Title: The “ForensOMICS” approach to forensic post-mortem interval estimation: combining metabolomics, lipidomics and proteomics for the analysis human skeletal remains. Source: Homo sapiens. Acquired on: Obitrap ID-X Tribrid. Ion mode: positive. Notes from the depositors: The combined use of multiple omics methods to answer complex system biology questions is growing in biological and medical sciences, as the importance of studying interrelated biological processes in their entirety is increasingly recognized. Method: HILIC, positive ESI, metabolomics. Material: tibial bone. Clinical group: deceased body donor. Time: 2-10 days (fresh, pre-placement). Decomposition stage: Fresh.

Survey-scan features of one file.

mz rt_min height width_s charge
710.4470 3.86 4.3e4 13 -
445.7890 3.86 4.3e4 13 -
842.0232 3.86 4.2e4 7 -
142.0970 3.87 1.6e5 5 -
113.1069 3.89 2.4e5 5 -
506.2594 3.89 8.3e4 7 -
270.1439 3.90 5.3e4 6 -
244.1284 3.91 8.2e4 5 -
444.2442 3.91 6.7e4 7 -
309.1525 3.92 8.6e4 6 -
209.0914 3.92 8.1e4 5 -
182.0806 3.92 6.8e4 6 -
455.2604 3.92 4.8e4 7 -
200.1023 3.93 1.6e5 4 -
183.0758 3.93 1.2e5 6 -
229.1176 3.93 1.0e5 6 -
296.1209 3.93 9.9e4 4 -
155.0810 3.93 7.9e4 4 -
114.0909 3.93 7.6e4 5 -
182.0918 3.93 7.0e4 5 -
201.1228 3.93 5.7e4 6 -
174.0867 3.94 3.0e5 4 -
392.1902 3.94 2.5e5 7 1
172.1075 3.94 2.4e5 5 -
146.1170 3.94 2.2e5 4 -
251.0995 3.94 1.9e5 6 -
370.2082 3.94 1.4e5 9 -
140.0337 3.94 1.3e5 5 -
125.1069 3.94 1.1e5 8 -
185.0915 3.94 7.1e4 5 -
411.2231 3.94 5.4e4 6 -
274.2733 3.94 5.0e4 9 -
315.1018 3.94 4.8e4 5 -
138.1021 3.94 4.8e4 4 -
337.1473 3.94 4.7e4 5 -
422.3833 3.94 4.4e4 10 -
784.4873 3.94 4.3e4 8 -
343.1369 3.94 4.3e4 4 -
254.1112 3.94 4.3e4 3 -
321.1543 3.94 4.1e4 5 -
366.1745 3.95 2.8e5 5 1
457.2399 3.95 1.2e5 4 -
173.4597 3.95 1.1e5 6 -
378.1765 3.95 9.4e4 5 -
309.1048 3.95 8.7e4 5 -
353.1812 3.95 7.7e4 6 -
418.2057 3.95 7.5e4 5 -
256.1284 3.95 7.1e4 6 -
287.1228 3.95 7.0e4 8 -
217.1044 3.95 6.1e4 5 -
320.1208 3.95 5.1e4 5 -
356.1921 3.95 4.5e4 6 -
122.0232 3.95 4.2e4 2 -
144.0803 3.96 2.3e5 5 -
393.2092 3.96 1.5e5 4 -
496.3387 3.96 1.5e5 5 1
349.1827 3.96 1.5e5 4 -
305.1561 3.96 1.4e5 5 -
721.5049 3.96 1.4e5 5 1
113.0705 3.96 1.4e5 5 -
344.1922 3.96 1.3e5 5 -
481.2608 3.96 1.0e5 4 -
191.9710 3.96 1.0e5 8 -
181.0578 3.96 8.4e4 5 -
261.1301 3.96 8.3e4 4 -
753.9709 3.96 7.9e4 9 -
525.2868 3.96 6.9e4 3 -
569.3125 3.96 6.3e4 4 -
372.2588 3.96 5.6e4 5 -
328.2320 3.96 5.5e4 9 -
167.0787 3.96 5.4e4 5 -
418.1691 3.96 4.8e4 5 -
141.0654 3.96 4.8e4 5 -
613.3388 3.96 4.5e4 3 -
541.2604 3.96 4.4e4 6 -
407.1891 3.96 4.3e4 4 -
143.1174 3.96 4.1e4 4 -
497.2350 3.96 4.0e4 4 -
437.2351 3.97 1.2e5 4 1
140.0525 3.97 1.1e5 4 -
453.2089 3.97 5.8e4 4 -
298.1389 3.97 5.7e4 6 -
341.1812 3.97 5.2e4 6 -
409.1827 3.97 5.1e4 3 -
385.3786 3.97 4.2e4 13 -
416.2847 3.97 4.2e4 6 -
396.2236 3.98 1.4e5 5 -
250.1155 3.98 7.1e4 6 -
436.2161 3.98 6.9e4 5 -
300.1909 3.98 5.9e4 5 -
121.0392 3.98 5.1e4 4 -
280.1262 3.98 5.0e4 6 -
211.1071 3.98 4.2e4 3 -
266.1104 3.99 2.3e5 6 -
228.1335 3.99 1.3e5 6 -
185.1391 3.99 1.1e5 5 -
198.1231 3.99 8.7e4 6 -
199.1071 3.99 6.6e4 8 -
365.1432 3.99 5.8e4 4 -
295.1369 3.99 5.7e4 5 -
